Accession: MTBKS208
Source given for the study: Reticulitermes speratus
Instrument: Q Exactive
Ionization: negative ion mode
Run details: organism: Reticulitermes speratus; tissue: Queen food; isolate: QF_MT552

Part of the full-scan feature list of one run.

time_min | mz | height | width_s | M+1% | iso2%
30.91 | 390.8709 | 8.6e4 | 8 | - | -
30.91 | 366.9057 | 7.5e4 | 8 | - | -
30.91 | 307.8560 | 6.8e4 | 8 | - | -
30.91 | 351.8682 | 5.7e4 | 10 | - | -
30.91 | 306.8590 | 4.8e4 | 8 | - | -
30.91 | 379.8641 | 4.1e4 | 16 | - | -
30.91 | 350.8584 | 4.0e4 | 8 | - | -
30.91 | 342.8548 | 3.3e4 | 14 | - | -
30.91 | 416.8471 | 3.1e4 | 10 | - | -
30.91 | 340.8600 | 2.1e4 | 12 | - | -
30.91 | 258.9165 | 1.8e4 | 12 | - | -
30.91 | 347.1715 | 1.6e4 | 16 | - | -
30.91 | 308.9054 | 1.5e4 | 8 | - | -
30.91 | 361.9711 | 1.5e4 | 37 | - | -
30.91 | 321.9041 | 1.3e4 | 233 | - | -
30.91 | 364.8759 | 1.3e4 | 18 | - | -
30.91 | 466.8344 | 1.3e4 | 33 | - | -
30.91 | 283.1188 | 1.3e4 | 84 | - | -
30.91 | 293.1776 | 1.3e4 | 112 | - | -
30.91 | 257.9543 | 1.2e4 | 23 | - | -
30.91 | 255.9346 | 1.1e4 | 61 | - | -
30.95 | 883.5359 | 3.7e4 | 10 | - | -
31.08 | 299.1499 | 1.6e4 | 153 | - | -
31.08 | 361.1510 | 1.2e4 | 93 | - | -
31.11 | 859.5360 | 9.7e4 | 13 | 56 | 17
31.23 | 686.4782 | 6.1e4 | 10 | - | -
31.23 | 745.5523 | 5.6e4 | 10 | 49 | -
31.23 | 333.8956 | 1.4e4 | 17 | - | -
31.30 | 401.1822 | 1.1e4 | 22 | - | -
31.33 | 800.5461 | 2.5e4 | 15 | - | -
31.33 | 349.9064 | 1.3e4 | 15 | - | -
31.33 | 276.9072 | 1.1e4 | 241 | - | -
31.36 | 507.7982 | 3.4e4 | 8 | - | -
31.36 | 525.8090 | 2.1e4 | 11 | - | -
31.36 | 430.9245 | 1.2e4 | 24 | - | -
31.36 | 257.9193 | 1.1e4 | 28 | - | -
31.39 | 249.1493 | 1.5e4 | 28 | - | -
31.39 | 313.1296 | 1.5e4 | 60 | - | -
31.39 | 391.0321 | 1.3e4 | 82 | - | -
31.39 | 255.0873 | 1.2e4 | 34 | - | -
31.39 | 329.1244 | 1.2e4 | 152 | - | -
31.43 | 674.4779 | 3.6e4 | 11 | 48 | -
31.43 | 788.5468 | 3.2e4 | 15 | 47 | -
31.46 | 383.3537 | 2.2e4 | 11 | - | -
31.55 | 686.4787 | 2.0e4 | 10 | - | -
31.58 | 356.8310 | 7.7e4 | 8 | - | -
31.58 | 306.8591 | 7.6e4 | 8 | - | -
31.58 | 390.8712 | 7.4e4 | 8 | - | -
31.58 | 350.8583 | 7.2e4 | 10 | - | -
31.58 | 419.9855 | 6.3e4 | 32 | - | -
31.58 | 229.8738 | 4.6e4 | 10 | - | -
31.58 | 342.0078 | 4.5e4 | 8 | - | -
31.58 | 363.8768 | 4.1e4 | 13 | - | -
31.58 | 241.8822 | 4.1e4 | 8 | - | -
31.58 | 264.0303 | 3.4e4 | 10 | - | -
31.58 | 317.9659 | 2.9e4 | 12 | - | -
31.65 | 712.4948 | 1.2e4 | 26 | - | -
31.71 | 641.5044 | 5.1e4 | 13 | 47 | -
31.73 | 260.9968 | 1.1e4 | 57 | - | -
31.77 | 674.4780 | 2.2e4 | 9 | - | -
31.80 | 826.5621 | 1.0e5 | 9 | 49 | -
31.80 | 257.9542 | 1.2e4 | 39 | - | -
31.90 | 292.8964 | 1.3e4 | 74 | - | -
31.90 | 259.1187 | 1.3e4 | 87 | - | -
31.96 | 496.1582 | 2.4e4 | 128 | - | -
31.96 | 391.1979 | 1.3e4 | 86 | - | -
31.99 | 776.5466 | 5.2e4 | 11 | 42 | -
31.99 | 700.4939 | 2.6e4 | 15 | - | -
31.99 | 387.2031 | 1.2e4 | 24 | - | -
32.01 | 549.5262 | 3.3e4 | 13 | 52 | -
32.04 | 480.1715 | 1.2e4 | 174 | - | -
32.07 | 420.8417 | 8.4e4 | 8 | - | -
32.07 | 306.8592 | 5.9e4 | 8 | - | -
32.07 | 356.8307 | 4.8e4 | 8 | - | -
32.07 | 307.8561 | 3.6e4 | 11 | - | -
32.07 | 440.9248 | 3.5e4 | 11 | - | -
32.07 | 416.8469 | 2.9e4 | 8 | - | -
32.07 | 342.8249 | 2.5e4 | 10 | - | -
32.07 | 379.8645 | 2.4e4 | 15 | - | -
32.07 | 376.8914 | 2.1e4 | 21 | - | -
32.07 | 274.8587 | 2.0e4 | 13 | - | -
32.07 | 374.9899 | 2.0e4 | 16 | - | -
32.07 | 371.0052 | 1.9e4 | 10 | - | -
32.07 | 885.5526 | 1.9e4 | 10 | - | -
32.07 | 369.8442 | 1.8e4 | 10 | - | -
32.07 | 271.9214 | 1.6e4 | 23 | - | -
32.07 | 386.9929 | 1.5e4 | 25 | - | -
32.07 | 315.1354 | 1.5e4 | 21 | - | -
32.07 | 327.1807 | 1.4e4 | 25 | - | -
32.07 | 425.9907 | 1.3e4 | 51 | - | -
32.07 | 436.8156 | 1.2e4 | 12 | - | -
32.07 | 479.8045 | 1.2e4 | 11 | - | -
32.11 | 686.4777 | 3.7e4 | 8 | - | -
32.18 | 747.5681 | 5.4e4 | 14 | 38 | -
32.18 | 579.5374 | 2.1e4 | 14 | - | -
32.24 | 431.9971 | 1.2e4 | 38 | - | -
32.36 | 255.8221 | 1.3e4 | 150 | - | -
32.43 | 348.8594 | 9.7e4 | 6 | - | -
32.43 | 390.8713 | 9.4e4 | 8 | - | -
32.43 | 309.8564 | 7.8e4 | 8 | - | -
32.43 | 366.9056 | 7.5e4 | 8 | - | -
32.43 | 232.9314 | 4.8e4 | 10 | - | -
32.43 | 306.8593 | 4.1e4 | 8 | - | -
32.43 | 322.8868 | 4.0e4 | 12 | - | -
32.43 | 350.8583 | 3.1e4 | 10 | - | -
32.43 | 311.8520 | 2.8e4 | 12 | - | -
32.43 | 260.9164 | 2.3e4 | 19 | - | -
32.43 | 403.1974 | 2.3e4 | 10 | - | -
32.43 | 342.8550 | 2.2e4 | 10 | - | -
32.43 | 241.9461 | 2.1e4 | 14 | - | -
32.43 | 325.8622 | 1.8e4 | 56 | - | -
32.43 | 257.9192 | 1.8e4 | 12 | - | -
32.43 | 326.8466 | 1.7e4 | 12 | - | -
32.43 | 342.0516 | 1.6e4 | 19 | - | -
32.43 | 387.1663 | 1.6e4 | 33 | - | -
32.43 | 327.1454 | 1.6e4 | 14 | - | -
32.43 | 281.8539 | 1.4e4 | 19 | - | -
32.46 | 251.9823 | 1.8e4 | 12 | - | -
32.46 | 315.1811 | 1.2e4 | 59 | - | -
32.50 | 554.4800 | 2.0e4 | 10 | - | -
32.56 | 591.4643 | 2.1e4 | 13 | 47 | -
32.60 | 518.2376 | 4.6e4 | 38 | - | -
32.60 | 489.2844 | 3.1e4 | 44 | - | -
32.60 | 659.5144 | 2.0e4 | 10 | - | -
32.60 | 549.5264 | 1.2e4 | 17 | - | -
32.63 | 508.2084 | 1.7e4 | 36 | - | -
32.72 | 519.2416 | 1.3e4 | 53 | - | -
32.78 | 249.1495 | 1.2e4 | 34 | - | -
32.88 | 726.5091 | 1.1e4 | 11 | - | -
32.94 | 751.4891 | 2.3e4 | 8 | - | -
32.97 | 756.4815 | 2.6e4 | 10 | - | -
32.97 | 761.5825 | 1.4e4 | 8 | - | -
33.00 | 434.1655 | 1.3e4 | 47 | - | -
33.00 | 285.1345 | 1.3e4 | 28 | - | -
33.06 | 361.9711 | 1.2e4 | 77 | - | -
33.09 | 861.5520 | 4.1e4 | 8 | - | -
33.09 | 819.5522 | 4.1e4 | 10 | - | -
33.09 | 870.5492 | 3.5e4 | 10 | - | -
33.09 | 792.5331 | 1.8e4 | 23 | - | -
33.09 | 313.1651 | 1.5e4 | 58 | - | -
33.19 | 740.5244 | 1.4e4 | 8 | - | -
33.26 | 397.3688 | 3.4e4 | 10 | - | -
33.26 | 852.5778 | 2.4e4 | 12 | - | -
33.26 | 309.1739 | 1.3e4 | 16 | - | -
33.32 | 299.9189 | 1.0e5 | 8 | - | -
33.32 | 256.8928 | 9.4e4 | 10 | - | -
33.32 | 360.8805 | 9.1e4 | 10 | - | -
33.32 | 239.9489 | 9.1e4 | 8 | - | -
33.32 | 351.8675 | 8.4e4 | 10 | - | -
33.32 | 311.8516 | 7.7e4 | 10 | - | -
33.32 | 236.9286 | 6.6e4 | 8 | - | -
33.32 | 241.9460 | 6.3e4 | 8 | - | -
33.32 | 281.9499 | 5.9e4 | 10 | - | -
33.35 | 306.8592 | 3.1e4 | 10 | - | -
33.35 | 307.8559 | 2.6e4 | 10 | - | -
33.35 | 340.8598 | 2.5e4 | 12 | 67 | -
33.35 | 308.9050 | 1.5e4 | 16 | - | -
33.35 | 374.9898 | 1.2e4 | 94 | - | -
33.39 | 880.5412 | 2.0e4 | 14 | - | -
33.39 | 315.8930 | 1.3e4 | 25 | - | -
33.39 | 315.1089 | 1.2e4 | 71 | - | -
33.39 | 237.8877 | 1.2e4 | 45 | - | -
33.43 | 359.1715 | 1.1e4 | 140 | - | -
33.46 | 845.5682 | 6.2e4 | 11 | 59 | -
33.46 | 896.5652 | 5.1e4 | 13 | 53 | -
33.46 | 818.5489 | 4.9e4 | 13 | 48 | 33
33.50 | 657.5365 | 2.4e4 | 12 | 55 | -
33.50 | 786.5301 | 1.5e4 | 11 | - | -
33.53 | 773.5826 | 2.0e4 | 7 | 62 | -
33.56 | 791.5653 | 2.5e4 | 11 | - | -
33.56 | 313.9683 | 1.9e4 | 27 | - | -
33.59 | 431.1927 | 1.2e4 | 17 | - | -
33.62 | 786.5759 | 1.3e4 | 7 | - | -
33.65 | 598.5066 | 2.0e4 | 12 | - | -
33.72 | 317.8804 | 1.4e4 | 14 | - | -
33.82 | 764.5254 | 6.2e4 | 11 | 40 | -
33.82 | 257.8192 | 1.6e4 | 91 | - | -
33.85 | 375.1664 | 1.3e4 | 47 | - | -
33.88 | 816.5776 | 5.2e4 | 17 | 57 | -
33.88 | 376.8915 | 1.2e4 | 71 | - | -
33.94 | 511.7921 | 6.3e4 | 8 | - | -
33.94 | 313.1295 | 1.2e4 | 36 | - | -
33.97 | 824.4870 | 2.7e4 | 15 | - | -
33.97 | 825.4981 | 2.4e4 | 13 | - | -
33.97 | 854.5051 | 2.0e4 | 11 | - | -
33.97 | 754.5409 | 1.3e4 | 9 | - | -
34.00 | 808.5125 | 8.4e4 | 10 | 49 | -
34.00 | 803.5209 | 5.6e4 | 11 | 50 | -
34.00 | 838.4933 | 2.2e4 | 11 | - | -
34.07 | 387.1149 | 1.6e4 | 25 | - | -
34.09 | 580.4958 | 3.1e4 | 11 | - | -
34.09 | 317.8304 | 1.3e4 | 51 | - | -
34.12 | 702.5093 | 6.4e4 | 13 | 42 | -
34.15 | 1221.7847 | 3.0e4 | 9 | 79 | -
34.15 | 1175.7779 | 2.7e4 | 9 | 70 | -
34.15 | 469.1387 | 2.0e4 | 69 | - | -
34.19 | 390.8706 | 1.0e5 | 8 | - | -
34.19 | 303.9133 | 8.0e4 | 8 | - | -
34.19 | 299.9191 | 7.5e4 | 8 | - | -
34.19 | 229.8738 | 7.4e4 | 8 | - | -
34.19 | 350.8582 | 7.3e4 | 11 | - | -
34.19 | 306.8592 | 5.5e4 | 8 | - | -
34.19 | 356.8311 | 4.6e4 | 8 | - | -
34.19 | 384.0550 | 4.0e4 | 17 | - | -
34.19 | 306.9096 | 3.3e4 | 8 | - | -
34.19 | 420.8417 | 3.2e4 | 21 | - | -
34.19 | 521.2149 | 3.0e4 | 9 | - | -
34.19 | 317.8805 | 3.0e4 | 8 | - | -
34.19 | 256.8932 | 2.9e4 | 13 | - | -
34.19 | 281.0030 | 2.6e4 | 8 | - | -
34.19 | 229.9369 | 2.2e4 | 9 | - | -
34.22 | 669.5358 | 3.1e4 | 14 | 61 | -
34.28 | 854.5949 | 2.2e4 | 10 | - | -
34.28 | 770.5809 | 1.4e4 | 19 | - | -
34.28 | 371.9012 | 1.3e4 | 71 | - | -
34.42 | 778.5624 | 1.8e4 | 13 | - | -
34.42 | 295.9053 | 1.1e4 | 59 | - | -
34.48 | 728.5252 | 8.4e4 | 11 | 45 | -
34.48 | 315.8335 | 1.3e4 | 63 | - | -
34.48 | 289.9373 | 1.2e4 | 9 | - | -
34.54 | 271.1189 | 1.6e4 | 131 | - | -
34.57 | 591.5733 | 1.4e4 | 10 | - | -
34.57 | 776.6017 | 1.3e4 | 12 | - | -
34.61 | 411.3847 | 4.4e4 | 12 | - | -
34.64 | 794.5485 | 8.5e4 | 14 | 54 | -
34.64 | 872.5648 | 7.9e4 | 16 | 54 | -
34.64 | 848.6022 | 1.7e4 | 12 | - | -
34.64 | 489.2344 | 1.7e4 | 20 | - | -
34.64 | 333.1557 | 1.6e4 | 22 | - | -
34.64 | 401.1821 | 1.4e4 | 52 | - | -
34.67 | 306.8591 | 4.5e4 | 12 | - | -
34.67 | 433.3689 | 3.9e4 | 8 | - | -
34.67 | 518.2372 | 2.5e4 | 22 | - | -
34.67 | 416.8471 | 2.5e4 | 16 | 68 | -
34.67 | 371.0052 | 2.3e4 | 16 | - | -
34.67 | 253.9185 | 2.0e4 | 14 | - | -
34.67 | 251.1480 | 1.8e4 | 12 | - | -
34.67 | 231.0870 | 1.6e4 | 52 | - | -
34.67 | 361.9711 | 1.6e4 | 29 | - | -
34.75 | 856.5398 | 1.9e4 | 12 | - | -
34.75 | 523.3314 | 1.2e4 | 27 | - | -
34.78 | 728.5253 | 5.6e4 | 13 | 46 | -
34.78 | 822.5707 | 5.3e4 | 16 | - | -
34.78 | 888.5404 | 2.4e4 | 20 | - | -
34.78 | 349.9447 | 1.4e4 | 27 | - | -
34.78 | 241.1080 | 1.3e4 | 19 | - | -
34.81 | 257.8192 | 1.3e4 | 11 | - | -
34.87 | 475.9871 | 1.4e4 | 170 | - | -
34.87 | 767.5436 | 1.4e4 | 9 | - | -
34.87 | 327.1451 | 1.3e4 | 21 | - | -
34.90 | 822.5643 | 4.2e4 | 15 | 42 | -
34.90 | 469.1387 | 1.3e4 | 11 | - | -
34.90 | 391.1978 | 1.2e4 | 11 | - | -
34.93 | 898.5807 | 8.7e4 | 13 | 52 | 17
34.93 | 820.5642 | 8.2e4 | 13 | - | -
34.93 | 914.5554 | 2.4e4 | 17 | 86 | -
34.93 | 690.5094 | 2.2e4 | 9 | - | -
34.93 | 883.5583 | 1.7e4 | 11 | - | -
34.93 | 945.5749 | 1.2e4 | 11 | - | -
34.96 | 582.5112 | 4.1e4 | 13 | - | -
34.96 | 244.9852 | 2.5e4 | 29 | - | -
34.96 | 874.6187 | 1.1e4 | 11 | - | -
34.99 | 583.5151 | 2.5e4 | 13 | - | -
35.09 | 671.5514 | 5.9e4 | 10 | 32 | -
35.09 | 724.5304 | 2.7e4 | 8 | - | -
35.12 | 511.7928 | 1.0e5 | 8 | - | -
35.12 | 390.8710 | 4.9e4 | 8 | - | -
35.12 | 350.8583 | 1.5e4 | 10 | - | -
35.16 | 317.1607 | 1.2e4 | 163 | - | -
35.16 | 379.9364 | 1.2e4 | 17 | - | -
35.19 | 907.4528 | 1.4e4 | 10 | - | -
35.19 | 730.5404 | 1.3e4 | 10 | - | -
35.22 | 779.5207 | 6.0e4 | 12 | 47 | -
35.22 | 800.4874 | 3.8e4 | 10 | - | -
35.22 | 814.4931 | 2.8e4 | 13 | 70 | -
35.22 | 774.4839 | 1.4e4 | 10 | - | -
35.25 | 317.8305 | 1.5e4 | 20 | - | -
35.25 | 425.9903 | 1.3e4 | 52 | - | -
35.29 | 315.8334 | 1.4e4 | 22 | - | -
35.37 | 348.8590 | 6.9e4 | 8 | - | -
35.37 | 366.9057 | 6.8e4 | 8 | - | -
35.37 | 309.8563 | 5.7e4 | 12 | - | -
35.37 | 350.8581 | 5.2e4 | 14 | - | -
35.37 | 420.8416 | 3.0e4 | 8 | - | -
35.37 | 356.8306 | 2.6e4 | 10 | - | -
35.37 | 279.8563 | 2.2e4 | 18 | - | -
35.37 | 245.0664 | 2.0e4 | 8 | - | -
35.37 | 289.1292 | 1.9e4 | 12 | - | -
35.37 | 277.0113 | 1.9e4 | 12 | - | -
35.37 | 259.1188 | 1.7e4 | 17 | - | -
35.45 | 367.3584 | 1.6e4 | 8 | - | -
35.48 | 826.5014 | 7.4e4 | 12 | 43 | -
35.48 | 840.5084 | 4.5e4 | 12 | 50 | -
35.48 | 756.5558 | 4.3e4 | 8 | - | -
35.48 | 856.5206 | 4.2e4 | 9 | - | -
35.48 | 800.4994 | 3.5e4 | 8 | - | -
35.48 | 933.4685 | 3.2e4 | 9 | - | -
35.48 | 872.4976 | 3.0e4 | 10 | - | -
35.48 | 890.4707 | 2.7e4 | 9 | - | -
35.48 | 1486.0874 | 2.5e4 | 8 | - | -
35.48 | 403.1976 | 1.5e4 | 67 | - | -
35.51 | 411.0075 | 1.3e4 | 22 | - | -
35.55 | 237.9300 | 1.2e4 | 42 | - | -
35.55 | 223.0279 | 1.1e4 | 50 | - | -
35.61 | 374.9898 | 1.6e4 | 15 | - | -
35.61 | 704.5253 | 1.5e4 | 8 | - | -
35.61 | 343.1400 | 1.3e4 | 67 | - | -
35.64 | 581.5274 | 5.3e4 | 12 | 33 | -
35.67 | 766.5407 | 2.4e4 | 8 | 56 | -
35.70 | 288.9366 | 2.5e4 | 44 | - | -
35.74 | 596.5271 | 1.5e4 | 10 | - | -
35.74 | 379.1566 | 1.3e4 | 61 | - | -
35.77 | 818.5935 | 5.9e4 | 12 | 49 | -
35.80 | 810.5287 | 4.6e4 | 13 | - | -
35.80 | 685.5666 | 1.6e4 | 8 | - | -
35.80 | 301.1294 | 1.3e4 | 78 | - | -
35.84 | 511.7928 | 6.8e4 | 7 | - | -
35.84 | 539.7879 | 3.0e4 | 13 | - | -
35.84 | 465.7868 | 1.6e4 | 13 | - | -
35.87 | 826.5030 | 1.5e4 | 7 | - | -
35.87 | 371.9014 | 1.4e4 | 65 | - | -
35.89 | 805.5371 | 3.0e4 | 11 | - | -
35.93 | 768.5565 | 2.2e4 | 11 | - | -
35.93 | 327.1806 | 1.2e4 | 92 | - | -
36.14 | 608.5277 | 1.8e4 | 17 | - | -
36.23 | 253.1444 | 1.2e4 | 48 | - | -
36.30 | 730.5408 | 9.9e4 | 12 | 53 | -
36.30 | 504.7620 | 4.6e4 | 21 | - | -
36.30 | 368.0075 | 1.1e4 | 48 | - | -
36.33 | 467.7864 | 9.9e4 | 11 | - | -
36.33 | 525.8083 | 8.7e4 | 9 | - | -
36.33 | 537.7928 | 7.1e4 | 21 | - | -
36.33 | 504.7787 | 5.6e4 | 11 | - | -
36.33 | 517.7749 | 5.6e4 | 18 | - | -
36.33 | 533.7753 | 4.4e4 | 21 | - | -
36.33 | 508.7993 | 4.1e4 | 15 | - | -
36.33 | 514.8371 | 3.9e4 | 18 | - | -
36.33 | 556.7778 | 3.7e4 | 11 | - | -
36.33 | 551.8445 | 3.6e4 | 21 | - | -
36.33 | 607.7751 | 3.0e4 | 12 | - | -
36.33 | 543.7645 | 2.9e4 | 11 | - | -
36.33 | 463.7920 | 2.6e4 | 21 | - | -
36.33 | 463.7689 | 2.5e4 | 21 | - | -
36.33 | 226.9656 | 2.2e4 | 220 | - | -
36.33 | 388.8763 | 2.2e4 | 16 | - | -
36.33 | 536.7943 | 2.1e4 | 18 | - | -
36.33 | 525.8443 | 2.1e4 | 14 | - | -
36.33 | 295.9054 | 1.6e4 | 16 | - | -
36.33 | 503.8035 | 1.5e4 | 17 | - | -
36.33 | 492.7523 | 1.4e4 | 18 | - | -
36.33 | 361.1511 | 1.3e4 | 45 | - | -
36.33 | 337.8624 | 1.3e4 | 11 | - | -
36.33 | 351.9421 | 1.3e4 | 66 | - | -
36.33 | 261.8922 | 1.2e4 | 16 | - | -
36.37 | 399.9276 | 1.7e4 | 28 | - | -
36.37 | 389.1823 | 1.5e4 | 39 | - | -
36.37 | 313.1653 | 1.3e4 | 106 | - | -
36.37 | 283.1916 | 1.3e4 | 56 | - | -
36.37 | 315.1088 | 1.3e4 | 39 | - | -
36.41 | 298.1565 | 1.3e4 | 67 | - | -
36.44 | 652.7211 | 6.6e4 | 10 | - | -
36.44 | 535.7935 | 6.4e4 | 25 | - | -
36.44 | 541.7885 | 3.8e4 | 12 | - | -
36.44 | 379.8631 | 3.4e4 | 14 | - | -
36.44 | 526.8106 | 3.1e4 | 18 | - | -
36.44 | 505.8034 | 3.0e4 | 10 | - | -
36.44 | 365.8843 | 3.0e4 | 82 | - | -
36.44 | 229.9368 | 2.7e4 | 20 | - | -
36.44 | 615.7161 | 2.4e4 | 14 | - | -
36.44 | 317.9173 | 2.4e4 | 34 | - | -
36.44 | 571.8864 | 2.3e4 | 17 | - | -
36.44 | 521.8148 | 2.3e4 | 18 | - | -
36.44 | 306.8592 | 2.3e4 | 29 | - | -
36.44 | 351.8681 | 2.2e4 | 17 | - | -
36.44 | 494.7934 | 2.1e4 | 14 | - | -
36.44 | 533.7974 | 1.6e4 | 14 | - | -
36.44 | 376.8915 | 1.6e4 | 109 | - | -
36.44 | 412.8527 | 1.4e4 | 34 | - | -
36.44 | 304.9145 | 1.2e4 | 54 | - | -
36.48 | 756.5567 | 2.7e4 | 21 | - | -
36.48 | 317.8304 | 1.4e4 | 41 | - | -
36.48 | 241.8823 | 1.4e4 | 77 | - | -
36.51 | 568.7727 | 3.1e4 | 23 | - | -
36.51 | 806.5940 | 1.8e4 | 11 | 56 | -
36.51 | 291.8653 | 1.3e4 | 14 | - | -
36.54 | 366.9059 | 9.8e4 | 15 | - | -
36.54 | 350.8582 | 7.6e4 | 8 | - | -
36.54 | 497.7888 | 6.7e4 | 10 | - | -
36.54 | 416.8472 | 3.3e4 | 21 | - | -
36.54 | 274.8590 | 1.7e4 | 19 | - | -
36.54 | 447.2245 | 1.2e4 | 29 | - | -
36.58 | 726.5465 | 2.5e4 | 8 | - | -
36.58 | 497.1660 | 1.3e4 | 26 | - | -
36.58 | 387.1149 | 1.1e4 | 56 | - | -
36.62 | 353.2000 | 1.1e4 | 46 | - | -
36.65 | 353.8838 | 1.4e4 | 56 | - | -
36.68 | 237.9301 | 1.4e4 | 71 | - | -
36.75 | 507.7983 | 9.8e4 | 8 | - | -
36.75 | 660.7102 | 5.1e4 | 10 | - | -
36.75 | 382.0006 | 1.6e4 | 104 | - | -
